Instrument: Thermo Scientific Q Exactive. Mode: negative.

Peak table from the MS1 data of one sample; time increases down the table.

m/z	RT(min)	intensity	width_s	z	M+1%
465.652	7.00	8.5e4	7	-	-
732.666	7.00	8.2e4	7	3	94
624.663	7.00	8.1e4	23	-	-
589.993	7.00	8.1e4	27	-	-
535.657	7.00	8.0e4	17	-	-
254.971	7.00	7.9e4	29	-	-
194.976	7.00	7.9e4	51	-	-
495.662	7.00	7.5e4	9	-	-
758.502	7.00	7.4e4	11	-	-
355.485	7.00	6.8e4	23	-	-
331.961	7.00	5.2e4	14	-	-
252.974	7.02	4.4e5	20	-	-
466.984	7.02	4.0e5	46	-	-
693.337	7.02	3.8e5	21	-	-
838.673	7.02	3.6e5	27	3	82
445.988	7.02	3.5e5	21	-	-
434.491	7.02	3.5e5	29	-	-
513.996	7.02	3.3e5	27	-	-
623.997	7.02	3.1e5	23	1	60
783.007	7.02	3.0e5	29	1	59
553.991	7.02	2.9e5	7	-	-
481.323	7.02	2.9e5	20	-	-
697.331	7.02	2.8e5	26	-	-
487.494	7.02	2.8e5	30	-	-
428.986	7.02	2.7e5	26	-	-
480.658	7.02	2.7e5	20	-	-
550.663	7.02	2.7e5	16	-	-
380.490	7.02	2.7e5	47	-	-
783.672	7.02	2.5e5	33	3	71
659.999	7.02	2.4e5	6	-	-
426.323	7.02	2.4e5	31	-	-
446.653	7.02	2.3e5	39	-	-
641.665	7.02	2.3e5	7	-	-
730.003	7.02	2.2e5	29	1	52
274.483	7.02	2.2e5	34	-	-
622.999	7.02	2.2e5	120	-	-
658.001	7.02	2.2e5	4	-	-
622.000	7.02	2.2e5	120	-	-
677.001	7.02	2.2e5	11	1	34
802.005	7.02	2.2e5	13	-	-
479.992	7.02	2.2e5	19	-	-
640.999	7.02	2.2e5	20	-	-
425.658	7.02	2.1e5	10	-	-
872.009	7.02	2.0e5	6	-	-
458.996	7.02	2.0e5	26	-	-
873.343	7.02	2.0e5	23	-	-
544.491	7.02	2.0e5	40	-	-
464.321	7.02	1.9e5	24	-	-
439.484	7.02	1.9e5	21	-	-
594.499	7.02	1.8e5	10	-	-
570.994	7.02	1.8e5	80	-	-
766.006	7.02	1.8e5	7	-	-
359.979	7.02	1.8e5	64	-	-
569.995	7.02	1.8e5	27	-	-
605.664	7.02	1.7e5	7	-	-
658.667	7.02	1.7e5	20	-	-
406.991	7.02	1.7e5	10	-	-
410.652	7.02	1.7e5	27	-	-
764.007	7.02	1.6e5	9	-	-
942.015	7.02	1.6e5	10	1	75
642.997	7.02	1.5e5	7	-	-
554.657	7.02	1.5e5	13	-	-
874.673	7.02	1.5e5	19	-	-
838.506	7.02	1.5e5	6	-	-
835.011	7.02	1.5e5	41	3	130
639.668	7.02	1.5e5	17	-	-
872.675	7.02	1.5e5	19	-	-
482.655	7.02	1.5e5	20	-	-
391.653	7.02	1.5e5	14	-	-
837.508	7.02	1.4e5	36	-	-
874.008	7.02	1.4e5	27	-	-
804.003	7.02	1.4e5	29	-	-
606.329	7.02	1.4e5	21	-	-
927.674	7.02	1.4e5	20	-	-
360.978	7.02	1.4e5	19	-	-
926.343	7.02	1.4e5	11	-	-
840.670	7.02	1.3e5	11	3	83
571.992	7.02	1.3e5	8	1	58
979.348	7.02	1.3e5	16	-	-
730.669	7.02	1.3e5	9	3	91
803.337	7.02	1.3e5	21	-	-
781.010	7.02	1.3e5	13	-	-
606.995	7.02	1.3e5	41	-	-
980.678	7.02	1.2e5	21	-	-
588.661	7.02	1.2e5	21	-	-
486.496	7.02	1.2e5	20	-	-
333.477	7.02	1.1e5	62	-	-
661.995	7.02	1.1e5	11	-	-
291.210	7.02	1.1e5	29	-	-
483.320	7.02	1.1e5	21	-	-
192.067	7.02	1.1e5	17	-	-
502.319	7.02	1.1e5	17	-	-
623.331	7.02	1.1e5	19	-	-
546.488	7.02	1.0e5	23	-	-
278.477	7.02	1.0e5	21	-	-
164.012	7.02	1.0e5	7	-	-
781.676	7.02	1.0e5	37	3	136
176.953	7.02	1.0e5	23	-	-
411.318	7.02	1.0e5	26	-	-
917.511	7.02	1.0e5	14	2	85
698.663	7.02	9.8e4	24	-	-
729.338	7.02	9.2e4	64	-	-
978.016	7.02	9.1e4	17	-	-
201.967	7.02	8.9e4	17	-	-
540.497	7.02	8.9e4	57	-	-
319.241	7.02	8.8e4	34	-	-
916.512	7.02	8.8e4	33	-	-
756.505	7.02	8.7e4	17	-	-
604.332	7.02	8.6e4	20	-	-
231.953	7.02	8.6e4	39	-	-
728.672	7.02	8.6e4	39	-	-
143.970	7.02	8.4e4	39	-	-
928.342	7.02	8.1e4	27	-	-
704.500	7.02	7.6e4	30	-	-
607.660	7.02	7.5e4	44	-	-
820.339	7.02	7.4e4	26	-	-
365.247	7.02	7.3e4	111	-	-
330.980	7.02	7.1e4	66	-	-
749.668	7.02	6.7e4	19	-	-
567.000	7.02	6.6e4	6	-	-
870.679	7.02	6.3e4	85	-	-
464.487	7.02	6.3e4	11	-	-
359.461	7.02	5.3e4	8	-	-
102.020	7.04	3.9e5	13	-	-
596.497	7.04	3.2e5	14	-	-
595.498	7.04	2.5e5	20	-	-
598.494	7.04	2.3e5	27	1	52
193.070	7.04	2.1e5	11	-	-
541.496	7.04	2.1e5	7	-	-
126.031	7.04	2.0e5	27	-	-
105.019	7.04	1.9e5	13	-	-
203.043	7.04	1.8e5	17	-	-
787.001	7.04	1.7e5	19	-	-
122.045	7.04	1.4e5	13	-	-
129.019	7.04	1.1e5	30	-	-
567.998	7.04	1.1e5	21	-	-
174.105	7.04	1.0e5	9	-	-
120.049	7.04	8.9e4	10	-	-
468.981	7.04	8.5e4	43	-	-
147.049	7.04	7.3e4	7	-	-
215.129	7.04	7.0e4	9	-	-
88.004	7.07	4.3e5	16	-	-
198.954	7.07	3.7e5	21	-	-
144.067	7.07	3.5e5	13	-	-
208.065	7.07	3.2e5	7	-	-
329.093	7.07	3.2e5	11	-	-
112.999	7.07	2.1e5	14	-	-
121.033	7.07	2.0e5	32	-	-
130.051	7.07	1.9e5	14	-	-
127.015	7.07	1.8e5	56	-	-
201.113	7.07	1.3e5	13	-	-
171.066	7.07	1.1e5	27	-	-
138.067	7.07	1.0e5	11	-	-
137.083	7.07	8.0e4	13	-	-
165.078	7.09	2.0e5	17	-	-
144.870	7.09	1.7e5	14	-	-
118.051	7.09	1.6e5	20	-	-
146.867	7.09	1.5e5	11	-	-
137.024	7.09	1.4e5	37	-	-
200.932	7.09	1.3e5	14	-	-
163.040	7.09	1.1e5	16	-	-
186.114	7.09	1.0e5	16	-	-
198.935	7.09	8.9e4	16	-	-
128.072	7.09	8.8e4	25	-	-
170.082	7.09	5.9e4	17	-	-
148.864	7.09	5.0e4	9	-	-
87.009	7.11	4.1e5	36	-	-
96.922	7.11	4.1e5	19	-	-
98.025	7.11	2.2e5	43	-	-
143.071	7.11	1.9e5	94	-	-
131.071	7.11	1.4e5	46	-	-
185.082	7.11	1.0e5	29	-	-
86.025	7.11	1.0e5	94	-	-
269.212	7.11	9.3e4	48	-	-
197.958	7.11	9.1e4	21	-	-
112.040	7.11	8.0e4	23	-	-
297.244	7.11	7.1e4	30	-	-
125.097	7.11	7.0e4	33	-	-
159.103	7.11	6.5e4	32	-	-
271.228	7.11	3.9e4	32	-	-
222.077	7.11	3.8e4	7	-	-
127.034	7.11	3.7e4	17	-	-
116.973	7.14	4.3e5	70	-	-
281.249	7.14	3.3e5	190	-	-
171.103	7.14	3.0e5	186	-	-
74.024	7.14	2.9e5	38	-	-
158.061	7.14	1.8e5	38	-	-
218.094	7.14	1.7e5	64	-	-
128.892	7.14	1.1e5	9	-	-
252.942	7.14	1.0e5	12	-	-
130.889	7.14	1.0e5	7	-	-
122.025	7.14	1.0e5	9	-	-
76.031	7.14	1.0e5	27	-	-
464.302	7.14	9.9e4	13	-	-
185.118	7.14	6.8e4	128	-	-
126.904	7.14	5.2e4	25	-	-
130.040	7.14	4.9e4	23	-	-
102.064	7.14	4.3e4	81	-	-
259.921	7.14	4.2e4	9	-	-
171.056	7.14	3.8e4	14	-	-
330.919	7.16	4.2e5	10	1	21
138.056	7.16	3.8e5	12	-	-
162.842	7.16	3.8e5	10	-	-
157.908	7.16	3.4e5	7	-	-
98.967	7.16	2.9e5	26	-	-
258.921	7.16	2.4e5	17	-	-
287.034	7.16	2.3e5	7	-	-
276.978	7.16	1.9e5	7	-	-
108.045	7.16	1.5e5	12	-	-
118.969	7.16	1.4e5	39	-	-
130.996	7.16	1.2e5	17	-	-
132.954	7.16	1.2e5	20	-	-
166.835	7.16	1.2e5	10	1	20
323.011	7.16	1.1e5	7	-	-
276.932	7.16	1.1e5	17	-	-
329.923	7.16	1.0e5	10	-	-
248.973	7.16	9.2e4	120	-	-
145.041	7.16	8.9e4	13	-	-
257.925	7.16	7.8e4	9	-	-
300.968	7.16	6.7e4	7	-	-
335.125	7.16	6.5e4	14	-	-
168.136	7.16	6.5e4	9	-	-
278.975	7.16	6.5e4	6	-	-
192.959	7.16	6.3e4	12	-	-
114.056	7.16	5.9e4	48	-	-
115.004	7.16	5.8e4	10	-	-
365.012	7.16	5.4e4	6	-	-
167.997	7.16	5.2e4	9	-	-
147.031	7.16	5.0e4	12	-	-
128.901	7.16	4.9e4	13	-	-
123.020	7.16	4.7e4	10	-	-
188.035	7.16	3.9e4	6	-	-
311.912	7.16	3.7e4	10	-	-
164.839	7.19	3.5e5	9	-	-
236.045	7.19	3.2e5	10	-	-
173.004	7.19	3.1e5	12	-	-
130.957	7.19	2.6e5	14	-	-
74.024	7.19	2.6e5	38	-	-
146.025	7.19	2.5e5	35	-	-
144.045	7.19	2.2e5	49	-	-
152.884	7.19	2.2e5	16	-	-
268.801	7.19	2.0e5	14	-	-
205.050	7.19	2.0e5	20	-	-
220.031	7.19	1.7e5	13	-	-
312.909	7.19	1.5e5	13	1	27
175.001	7.19	1.3e5	12	-	-
270.798	7.19	1.3e5	16	-	-
187.039	7.19	1.3e5	14	-	-
225.026	7.19	1.2e5	9	-	-
223.029	7.19	1.2e5	13	-	-
132.900	7.19	1.2e5	19	-	-
164.838	7.19	1.1e5	10	-	-
162.020	7.19	1.0e5	93	-	-
166.836	7.19	1.0e5	10	-	-
94.030	7.19	9.7e4	29	-	-
137.892	7.19	9.0e4	17	-	-
188.023	7.19	8.9e4	10	-	-
136.040	7.19	8.6e4	35	-	-
209.934	7.19	8.6e4	14	-	-
149.024	7.19	8.2e4	48	-	-
80.965	7.19	7.4e4	10	-	-
154.881	7.19	7.3e4	14	-	-
165.837	7.19	6.9e4	9	-	-
194.046	7.19	6.8e4	12	-	-
233.045	7.19	6.7e4	12	-	-
326.760	7.19	6.3e4	12	-	-
192.030	7.19	6.0e4	10	-	-
207.047	7.19	5.7e4	22	-	-
137.987	7.19	5.6e4	10	-	-
226.014	7.19	5.4e4	7	-	-
99.045	7.19	5.4e4	117	-	-
173.045	7.19	5.3e4	9	-	-
186.041	7.19	5.3e4	6	-	-
212.839	7.19	5.2e4	14	-	-
227.023	7.19	5.1e4	9	-	-
208.061	7.19	4.7e4	9	-	-
272.795	7.19	4.6e4	13	-	-
189.036	7.19	4.5e4	9	-	-
172.040	7.19	4.4e4	22	-	-
110.976	7.19	4.3e4	10	-	-
184.038	7.19	4.3e4	7	-	-
328.757	7.19	4.0e4	12	-	-
203.046	7.19	3.9e4	25	-	-
76.959	7.19	3.8e4	58	-	-
129.092	7.21	4.3e5	100	1	10
209.949	7.21	3.8e5	7	-	-
210.932	7.21	3.6e5	17	-	-
135.895	7.21	2.2e5	20	-	-
150.887	7.21	2.1e5	16	-	-
148.040	7.21	2.0e5	67	-	-
157.087	7.21	1.8e5	241	-	-
250.982	7.21	1.7e5	19	-	-
151.040	7.21	1.3e5	240	-	-
210.842	7.21	1.2e5	13	-	-
120.045	7.21	6.3e4	19	-	-
72.993	7.21	6.1e4	117	-	-
213.052	7.21	6.0e4	22	-	-
211.947	7.21	5.6e4	7	-	-
145.087	7.21	4.5e4	51	-	-
160.040	7.21	4.5e4	19	-	-
246.913	7.21	4.2e4	12	-	-
134.036	7.23	9.2e4	67	-	-
141.092	7.23	9.0e4	120	-	-
127.076	7.23	8.2e4	116	-	-
189.861	7.23	6.2e4	10	-	-
163.840	7.23	5.6e4	14	-	-
149.047	7.23	4.1e4	25	-	-
111.045	7.23	3.8e4	39	-	-
243.082	7.26	3.2e5	35	-	-
154.062	7.26	2.8e5	38	-	-
266.804	7.26	1.2e5	14	-	-
74.962	7.26	1.0e5	60	-	-
82.030	7.26	8.0e4	100	-	-
182.057	7.26	6.0e4	33	-	-
104.035	7.26	3.8e4	94	-	-
220.179	7.26	3.7e4	33	-	-
86.000	7.28	1.5e5	120	-	-
263.064	7.28	1.1e5	13	-	-
151.061	7.28	6.3e4	67	-	-
252.979	7.28	6.1e4	19	-	-
151.063	7.28	4.9e4	35	-	-
242.078	7.28	3.8e4	26	-	-
171.139	7.31	4.2e5	379	-	-
138.020	7.31	3.2e5	274	-	-
89.043	7.31	1.5e5	36	-	-
141.070	7.31	1.1e5	17	-	-
114.020	7.31	9.6e4	223	-	-
158.127	7.31	8.6e4	96	-	-
79.939	7.31	6.3e4	12	-	-
210.044	7.31	5.9e4	16	-	-
286.912	7.31	5.3e4	25	-	-
136.991	7.31	5.1e4	94	-	-
248.838	7.31	4.9e4	13	-	-
107.050	7.31	4.3e4	55	-	-
199.170	7.33	3.2e5	356	-	-
389.291	7.33	1.8e5	142	-	-
113.055	7.33	1.3e5	355	-	-
156.001	7.33	1.2e5	110	-	-
159.066	7.33	9.1e4	6	-	-
232.925	7.33	6.2e4	29	-	-
250.835	7.33	5.1e4	17	-	-
156.005	7.33	5.0e4	103	-	-
135.045	7.35	3.1e5	158	-	-
306.058	7.35	2.2e5	9	-	-
111.020	7.35	2.0e5	156	-	-
235.072	7.35	1.9e5	10	-	-
110.025	7.35	5.9e4	42	-	-
303.084	7.35	5.0e4	7	-	-
179.038	7.38	4.3e5	125	-	-
235.954	7.38	1.0e5	70	-	-
321.103	7.38	5.1e4	7	-	-
142.051	7.40	4.3e5	15	-	-
152.035	7.40	1.3e5	158	-	-
155.108	7.40	6.5e4	128	-	-
196.073	7.40	5.3e4	117	-	-
119.947	7.43	3.7e5	64	-	-
246.056	7.43	3.3e5	45	-	-
76.970	7.43	3.0e5	84	-	-
98.061	7.43	2.0e5	13	-	-
145.051	7.43	8.8e4	16	-	-
261.067	7.43	8.5e4	29	-	-
256.851	7.43	6.2e4	22	-	-
157.006	7.43	3.8e4	107	-	-
115.071	7.45	3.1e5	371	-	-
121.944	7.45	1.3e5	65	-	-
302.066	7.45	8.9e4	9	-	-
326.111	7.45	7.3e4	9	-	-
200.889	7.45	7.1e4	41	-	-
165.050	7.45	4.2e4	78	-	-
132.921	7.45	3.9e4	31	-	-
198.892	7.48	1.1e5	39	-	-
156.999	7.48	8.6e4	116	-	-
258.848	7.48	5.9e4	20	-	-
165.019	7.48	4.3e4	93	-	-
240.882	7.50	4.7e4	36	-	-
157.077	7.50	3.7e4	20	-	-
96.977	7.52	1.2e5	89	-	-
95.010	7.52	5.6e4	60	-	-
134.973	7.52	4.6e4	79	-	-
94.951	7.55	4.6e4	39	-	-
149.047	7.57	4.0e4	92	-	-
238.885	7.60	7.2e4	42	-	-
304.857	7.60	4.6e4	48	-	-
232.979	7.60	4.6e4	113	-	-
176.002	7.62	1.0e5	16	-	-
144.111	7.62	9.9e4	155	-	-
88.998	7.62	4.6e4	34	-	-
95.976	7.62	4.5e4	28	-	-
140.964	7.65	1.2e5	22	-	-
94.951	7.65	5.5e4	48	-	-
176.984	7.69	1.5e5	55	-	-
107.036	7.69	3.7e4	68	-	-
114.031	7.72	9.7e4	9	-	-
214.995	7.72	6.3e4	9	-	-
255.089	7.74	1.2e5	9	-	-
97.004	7.74	9.5e4	9	-	-
375.131	7.74	6.5e4	7	-	-
435.152	7.74	6.3e4	7	-	-
185.043	7.77	9.2e4	10	-	-
145.051	7.82	7.8e4	20	-	-
